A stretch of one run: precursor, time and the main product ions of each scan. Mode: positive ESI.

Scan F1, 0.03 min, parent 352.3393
Intense [>20%]:
329.3169
Moderate [5-20%]:
95.0698, 127.0967, 139.1402, 149.0932, 268.0758, 269.0920, 281.2617, 283.2783, 289.1037, 301.1892, 308.2881, 310.2968, 311.2909, 312.2972, 313.3071, 330.3195, 331.1315

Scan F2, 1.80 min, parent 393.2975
Intense [>20%]:
121.0271, 125.0607, 149.0177, 280.1202, 281.1656, 301.1702, 308.1851, 311.0527, 323.2295, 328.8613, 330.0749, 330.1862, 332.1635, 347.9687, 351.2244, 362.8970, 365.2797, 390.9586

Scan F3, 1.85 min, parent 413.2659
Intense [>20%]:
413.2684
Moderate [5-20%]:
295.8309, 301.1233, 326.0299, 347.1329, 357.9550, 375.2552
Faint [<5%]:
215.1276, 301.8070, 312.1479, 410.9134, 411.2669

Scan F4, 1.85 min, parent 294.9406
Intense [>20%]:
90.9718, 109.0713, 121.0837
Moderate [5-20%]:
89.9284, 158.9575

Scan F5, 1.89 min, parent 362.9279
Intense [>20%]:
90.9678, 158.9603, 160.9726, 294.9423, 316.1656, 317.3022, 322.0328, 343.2538, 346.1069, 361.2612
Moderate [5-20%]:
92.0681, 164.0996, 325.0536

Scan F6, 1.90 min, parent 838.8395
Intense [>20%]:
362.9266, 430.9152, 498.9077, 566.8912, 634.8776
Moderate [5-20%]:
106.9619, 158.9692, 364.9759, 431.9072, 432.9037, 499.9035, 514.8503, 567.9205, 624.6492, 702.8575, 703.8618, 705.2388, 770.9142

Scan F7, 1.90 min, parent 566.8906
Intense [>20%]:
294.9399, 362.9286, 430.9167
Moderate [5-20%]:
90.9759, 206.1163, 226.9566, 289.9249, 295.9334, 296.9309, 304.8990, 360.0251, 363.9185, 420.8849, 427.9298
Faint [<5%]:
302.9801, 352.9746, 376.9225, 504.8815

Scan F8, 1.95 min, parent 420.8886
Intense [>20%]:
96.9133, 99.9711, 266.0698, 294.9787, 301.0768, 305.9536, 306.9909, 307.9633, 308.7595, 322.2366, 329.1828, 353.2375, 365.1016, 392.1450, 406.3118
Moderate [5-20%]:
302.0974, 330.1644, 369.7010

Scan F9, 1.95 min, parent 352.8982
Intense [>20%]:
98.0399, 99.0491, 102.0802, 113.0490, 118.0912, 129.1114, 157.1888, 270.1035, 272.0400, 291.0839, 293.1833, 297.9359, 311.0759, 311.3420, 319.2799, 329.0873, 338.3437, 351.0912

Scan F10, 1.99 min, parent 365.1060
Intense [>20%]:
365.1083
Moderate [5-20%]:
140.0686, 140.9121, 185.0150, 269.2316, 303.9333, 307.0943, 350.0487
Faint [<5%]:
111.0400, 111.1195, 122.0777, 127.0382, 270.0019, 289.9092, 302.8961, 303.0200, 306.1057, 363.2127

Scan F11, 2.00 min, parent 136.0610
Intense [>20%]:
92.0191, 94.0349, 109.0346, 110.0261, 119.0324
Moderate [5-20%]:
93.0564, 95.0144, 97.0264, 109.1410, 111.0346, 120.0359, 122.8627

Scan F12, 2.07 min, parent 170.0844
Intense [>20%]:
94.0593, 106.0644, 107.0642, 109.0549, 122.0594, 123.0727, 134.0623, 152.0751
Moderate [5-20%]:
91.0481, 92.0426, 95.0556, 96.0655, 97.0482, 98.0136, 98.1057, 108.0582, 110.0389, 128.0324

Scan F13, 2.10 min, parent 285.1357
Intense [>20%]:
94.0365, 108.0456, 110.0638, 123.0642, 150.0795, 285.1359
Moderate [5-20%]:
96.0510, 103.0492, 106.0407, 109.0592, 119.0372, 122.0691, 124.0652, 133.0481, 135.0494, 136.0611, 151.0801, 283.0999

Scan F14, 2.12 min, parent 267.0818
Intense [>20%]:
107.0545, 108.0547, 110.0455, 118.0728, 119.0294, 122.0715, 123.0726, 136.0591, 265.1394
Moderate [5-20%]:
97.0658, 102.1248, 106.0530, 115.0566, 124.0788, 127.0945, 127.9725, 137.0406, 150.1021

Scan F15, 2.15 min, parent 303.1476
Intense [>20%]:
303.1459
Moderate [5-20%]:
110.0671, 119.0276, 122.0615, 123.0723, 136.0511, 137.0415, 277.1131
Faint [<5%]:
93.0393, 103.0442, 124.0650, 125.0759, 128.0431, 134.0672, 164.0884, 260.0824, 284.1607, 301.1718

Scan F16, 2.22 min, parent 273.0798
Intense [>20%]:
94.0340, 110.0321, 119.0310, 136.0591, 137.0463
Moderate [5-20%]:
111.0382, 120.0357
Faint [<5%]:
92.0210, 109.0432, 113.0363, 121.0375, 138.0351

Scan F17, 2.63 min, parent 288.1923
Intense [>20%]:
137.0432, 150.0777, 288.1948
Moderate [5-20%]:
94.0358, 108.0496, 110.0406, 119.0352, 123.0633, 270.1796
Faint [<5%]:
95.0434, 96.0614, 107.0367, 109.0590, 111.0413, 120.0391, 121.0444, 135.0489, 138.0404

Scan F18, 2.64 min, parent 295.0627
Intense [>20%]:
100.0139, 103.0520, 108.0477, 109.0655, 110.0447, 113.9896, 117.0883, 118.0716, 120.0135, 134.0695, 136.0631, 151.0725, 163.0386, 254.0058, 258.0603, 276.1826, 278.1073, 279.1539

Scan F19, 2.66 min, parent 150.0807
Intense [>20%]:
94.0340, 108.0427, 109.0458, 123.0682
Moderate [5-20%]:
95.0370, 95.8697, 107.0367, 112.0376, 119.0301, 122.0457, 133.0608, 135.0485
Faint [<5%]:
96.0569, 105.9237, 106.0272

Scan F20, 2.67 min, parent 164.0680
Intense [>20%]:
92.0211, 100.0718, 105.0672, 119.0454
Moderate [5-20%]:
86.9303, 90.0387, 94.0421, 96.0684, 97.0534, 103.0483, 107.0582, 109.0810, 120.0389, 122.0526, 123.0813, 138.0486, 146.0644, 149.0479

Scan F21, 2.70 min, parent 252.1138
Intense [>20%]:
110.0347, 119.0333, 136.0610, 137.0509
Moderate [5-20%]:
94.0381, 109.0479, 117.0498
Faint [<5%]:
92.0190, 95.0350, 104.0496, 107.0671, 111.0364, 127.0433, 133.0660

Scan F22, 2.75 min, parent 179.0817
Intense [>20%]:
93.0512, 94.0578, 96.0444, 109.1114, 110.0577, 111.0756, 116.0486, 121.0447, 123.0959, 143.0637, 157.0476, 163.0951
Moderate [5-20%]:
91.0459, 114.0854, 117.0304, 122.0923, 150.1551

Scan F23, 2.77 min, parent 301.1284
Intense [>20%]:
107.0472, 124.0708, 273.1375, 301.1281
Moderate [5-20%]:
94.0374, 110.0554, 113.0221, 119.0268, 121.0514, 122.0583, 123.0869, 149.0376, 150.0999, 151.9709, 197.0380, 257.1476, 262.1142, 284.0845

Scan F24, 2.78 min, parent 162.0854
Intense [>20%]:
92.0398, 100.0741, 102.0529, 103.0735, 104.0441, 105.0782, 108.0681, 115.0735, 119.0310, 121.0539, 146.0563
Moderate [5-20%]:
103.0132, 106.1008, 117.0597, 147.0252

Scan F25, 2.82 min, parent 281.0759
Intense [>20%]:
98.0596, 109.0440, 110.0286, 128.0521, 150.0788, 265.1653, 279.1176, 281.0732
Moderate [5-20%]:
95.0306, 97.0674, 111.0621, 127.0743, 134.0752, 139.0596, 144.0396, 149.0251, 154.0487, 155.1055

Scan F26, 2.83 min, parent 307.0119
Intense [>20%]:
97.0321, 102.0481, 107.0744, 109.0296, 110.8989, 113.0248, 115.0991, 120.0705, 123.0650, 124.0275, 127.0755, 135.9884, 266.0296, 277.0120, 278.9955, 281.0018, 288.9948, 291.0219

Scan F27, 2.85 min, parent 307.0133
Intense [>20%]:
155.0727, 307.0152
Moderate [5-20%]:
98.0468, 99.1052, 109.0850, 110.0256, 114.0596, 120.0861, 127.9747, 152.9803, 157.0177, 216.7592, 261.0894, 266.0318, 272.1701, 288.9981, 290.0378, 305.1242

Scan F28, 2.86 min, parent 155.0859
Intense [>20%]:
96.0630, 108.0807, 127.0854
Moderate [5-20%]:
97.9700

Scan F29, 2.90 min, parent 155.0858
Intense [>20%]:
93.0453, 96.0497, 97.0561, 98.0537, 99.0920, 110.0503, 127.0760, 136.1100
Moderate [5-20%]:
92.9322, 95.0424

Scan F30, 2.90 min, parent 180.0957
Intense [>20%]:
107.0626, 110.0367, 111.0749, 128.0444
Moderate [5-20%]:
94.0593, 95.0807, 99.0270, 102.0408, 104.9876, 108.0499, 110.8878, 119.0527, 125.0679, 153.0838, 167.0675
Faint [<5%]:
96.9931, 104.0382, 134.9899

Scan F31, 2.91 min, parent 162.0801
Intense [>20%]:
102.0464, 103.0510, 105.0674, 119.0262, 121.0457, 122.0535
Moderate [5-20%]:
91.0255, 92.0449, 93.0257, 94.0431, 95.0509, 144.0608, 149.0720

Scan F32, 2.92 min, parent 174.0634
Intense [>20%]:
102.0401, 103.0495, 104.0434
Moderate [5-20%]:
93.0656, 96.0724, 97.0687, 109.0310, 115.0557, 116.0756, 118.0547, 129.0482, 148.0738
Faint [<5%]:
114.8821, 117.0249

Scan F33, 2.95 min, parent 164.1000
Intense [>20%]:
94.0332, 96.0452, 105.0626, 108.0478, 120.0407, 121.0482
Moderate [5-20%]:
92.0181, 93.0267, 102.0481, 104.0452, 106.0725, 107.0410, 109.0551, 118.0688, 119.0309, 122.0671, 123.0299, 160.0652

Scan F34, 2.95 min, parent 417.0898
Intense [>20%]:
108.0345, 125.0658, 164.0849, 186.0901, 250.0482, 261.9283, 265.0971, 266.0018, 283.0744, 292.0179, 295.0427, 306.0730, 307.0277, 309.0671, 345.0213, 346.0452, 346.9991, 415.0825

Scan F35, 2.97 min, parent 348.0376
Intense [>20%]:
307.0160, 338.0408
Moderate [5-20%]:
92.0525, 107.0434, 110.0415, 111.0335, 147.0462, 153.0252, 164.0913, 264.9991, 282.0338, 284.0292, 293.0694, 305.0181, 308.1180, 309.0160, 329.0724, 329.6570

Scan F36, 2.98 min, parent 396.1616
Intense [>20%]:
110.0234, 127.0445, 291.0445, 307.0127, 309.0446, 332.0672
Moderate [5-20%]:
98.1031, 136.1139, 271.0766, 288.1448, 292.0308, 308.0246, 310.0801, 324.0336, 331.1448, 338.0248, 348.0283, 368.0354

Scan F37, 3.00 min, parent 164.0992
Intense [>20%]:
93.0281, 94.0328, 105.0586, 107.0338, 108.0447, 119.0335, 120.0455, 121.0509, 122.0560, 164.0955
Moderate [5-20%]:
92.0178, 95.0512, 103.0401, 109.0298, 110.0636, 123.0614, 148.0518, 150.0744

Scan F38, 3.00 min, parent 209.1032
Intense [>20%]:
93.0527, 94.0597, 100.0816, 110.0322, 122.0561, 150.0503
Moderate [5-20%]:
95.0680, 98.0538, 104.0419, 106.0778, 108.0540, 109.0407, 115.0575, 117.0578, 121.0665, 125.0838, 137.0443, 151.0571

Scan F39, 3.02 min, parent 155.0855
Intense [>20%]:
97.0532, 98.0579, 99.0841, 110.0768, 113.0328, 117.0493, 127.0801, 128.0862
Moderate [5-20%]:
112.0633, 127.0138
Faint [<5%]:
126.8971

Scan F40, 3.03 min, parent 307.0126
Intense [>20%]:
98.0596, 99.0868, 127.0827, 155.0819, 282.0158
Moderate [5-20%]:
82.0547, 85.0328, 109.0990, 109.9674, 110.0529, 112.0679, 158.0717, 261.1987, 277.2224, 281.0324, 282.1352, 289.0041, 289.2449

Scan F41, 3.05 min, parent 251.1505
Intense [>20%]:
109.0379, 110.0226, 127.0492

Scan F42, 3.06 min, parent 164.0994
Intense [>20%]:
93.0274, 94.0331, 107.0330, 108.0429, 119.0341, 120.0406, 121.0482, 122.0574
Moderate [5-20%]:
92.0212, 105.0670, 106.0516, 123.0682, 149.0662, 162.0717
Faint [<5%]:
95.0458, 124.0716, 148.0606, 152.0353

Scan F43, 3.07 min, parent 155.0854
Intense [>20%]:
98.0638, 99.0840, 108.0572, 127.0863, 128.0920, 136.0851
Faint [<5%]:
83.9649, 126.8508

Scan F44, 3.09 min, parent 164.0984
Intense [>20%]:
93.0289, 94.0361, 107.0320, 108.0425, 119.0302, 120.0414, 121.0500, 123.0607, 164.0961
Moderate [5-20%]:
92.0176, 95.0441, 96.0515, 103.0506, 105.0672, 106.0395, 122.0534, 124.0587, 149.0708

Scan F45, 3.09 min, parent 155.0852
Intense [>20%]:
85.0418, 98.0526, 99.0852, 100.0925, 110.0588, 111.0884, 112.0695, 127.0828, 136.0727
Moderate [5-20%]:
81.9719, 96.0529, 106.9949, 108.0981, 109.0504, 127.9311

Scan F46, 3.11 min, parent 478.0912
Intense [>20%]:
267.0775, 268.0806, 270.0399, 305.9928, 307.0209, 313.0676, 324.0061, 325.0304, 351.1206, 352.0565, 356.1152, 381.1070
Moderate [5-20%]:
296.0279, 311.0533, 322.0174, 346.0344, 386.6859, 391.0758

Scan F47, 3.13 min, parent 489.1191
Intense [>20%]:
335.0466, 353.0519, 354.0537, 376.0700
Moderate [5-20%]:
109.0682, 110.0731, 281.0557, 291.0421, 309.0480, 317.0201, 336.0317, 337.0458, 352.0446, 355.0741, 364.0833, 375.1259, 380.1168, 381.0843

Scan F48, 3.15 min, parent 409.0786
Intense [>20%]:
164.0949, 381.1015, 382.1055
Moderate [5-20%]:
96.0422, 110.0647, 120.0291, 121.0512, 123.0548, 165.0979, 166.0800, 235.1318, 255.0035, 256.9817, 282.0325, 352.0359, 357.2933, 375.1175, 404.1059

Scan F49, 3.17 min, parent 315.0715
Intense [>20%]:
94.0395, 103.0444, 104.0157, 105.0312, 107.0385, 130.1508, 131.9800, 137.0869, 149.0592, 213.0579, 253.9920, 268.1266, 272.0168, 277.0830, 281.0640, 289.1259, 310.0523, 313.0495

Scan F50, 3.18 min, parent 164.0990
Intense [>20%]:
94.0340, 108.0463, 119.0330, 120.0412, 121.0495, 122.0561, 164.0951
Moderate [5-20%]:
93.0253, 96.0494, 105.0565, 107.0328, 123.0628, 149.0709
Faint [<5%]:
92.0196, 95.0433, 106.0384, 109.0484, 162.0782

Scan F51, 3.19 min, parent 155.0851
Intense [>20%]:
71.0448, 97.0737, 98.0928, 99.0848, 100.0770, 108.0559, 127.0878, 128.0941, 136.0858, 138.0594
Moderate [5-20%]:
97.0154, 126.9252

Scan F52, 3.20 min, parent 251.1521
Intense [>20%]:
93.0390, 110.0704
Moderate [5-20%]:
95.0597, 107.0518, 108.0527, 109.0760, 111.0681, 127.0431
Faint [<5%]:
94.0448, 96.0489, 104.0126, 106.0558, 120.0409, 148.0924, 162.0844, 164.0870, 167.0590, 220.1123

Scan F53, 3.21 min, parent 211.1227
Intense [>20%]:
94.0559, 96.0419, 106.0610, 115.0488, 134.0602, 152.0674
Moderate [5-20%]:
93.0581, 96.0767, 98.0364, 110.0558, 113.0380, 116.0547, 120.0714, 121.0525, 122.0643, 124.0724, 151.0563, 153.1124

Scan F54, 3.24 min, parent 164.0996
Intense [>20%]:
94.0345, 107.0359, 108.0424, 119.0330, 120.0407, 121.0486, 122.0562, 164.0966
Moderate [5-20%]:
93.0263, 95.0462, 96.0502, 105.0519, 106.0345, 109.0352, 123.0659, 149.0656, 152.0356
Faint [<5%]:
110.0623

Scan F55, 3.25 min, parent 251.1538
Intense [>20%]:
93.0371, 110.0691
Moderate [5-20%]:
95.0538, 251.1525
Faint [<5%]:
103.0509, 105.0668, 107.0448, 111.0617, 117.0564, 121.0430, 136.0752

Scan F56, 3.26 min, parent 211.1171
Intense [>20%]:
94.0612, 98.0597, 106.0612, 115.0496, 134.0577, 152.0749
Moderate [5-20%]:
93.0518, 96.0753, 108.0540, 114.0873, 116.0532, 119.0337, 121.0676, 123.0569, 133.0588, 138.1295, 141.0629, 149.1018

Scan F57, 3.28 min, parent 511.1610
Intense [>20%]:
267.0749
Moderate [5-20%]:
268.1003, 269.0768, 283.0646, 323.0963, 342.0969, 399.1711
Faint [<5%]:
110.0685, 231.1756, 336.0981, 341.0356, 344.0735, 374.0922, 377.1335, 379.0901, 397.0986, 468.0890, 493.4071

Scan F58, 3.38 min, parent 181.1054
Intense [>20%]:
93.0521, 97.9662, 107.0434, 108.0653, 117.0606, 159.1206
Moderate [5-20%]:
95.0609, 104.0459, 105.0382, 121.0647, 122.0778, 122.8909, 123.0401, 134.0539, 152.8860
Faint [<5%]:
82.0988

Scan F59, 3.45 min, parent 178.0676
Intense [>20%]:
105.0396, 106.0461, 132.0633
Moderate [5-20%]:
93.0475, 94.0328, 95.0525, 103.0454, 107.0435, 108.0428, 110.0524, 114.0784, 116.0685, 117.0582, 119.0616, 120.0828, 133.0804, 135.0859, 160.0601

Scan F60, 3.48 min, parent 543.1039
Intense [>20%]:
113.0343, 267.0819, 272.9962, 296.1108, 297.1341, 298.1244, 299.0085, 301.1221, 317.0218, 328.0125, 362.0965, 411.0266, 433.0991, 452.0815, 473.0453, 479.0781, 481.0804, 543.1000

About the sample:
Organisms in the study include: Salinispora, Pseudomonas stutzeri, Pseudomonas plecoglossicida, Bacillus velezensis
MS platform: micrOTOF-Q II
Preparation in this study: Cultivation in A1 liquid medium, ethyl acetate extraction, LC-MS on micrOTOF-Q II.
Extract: ethyl acetate
Medium: A1 liquid medium
Material: culture extract
Dataset: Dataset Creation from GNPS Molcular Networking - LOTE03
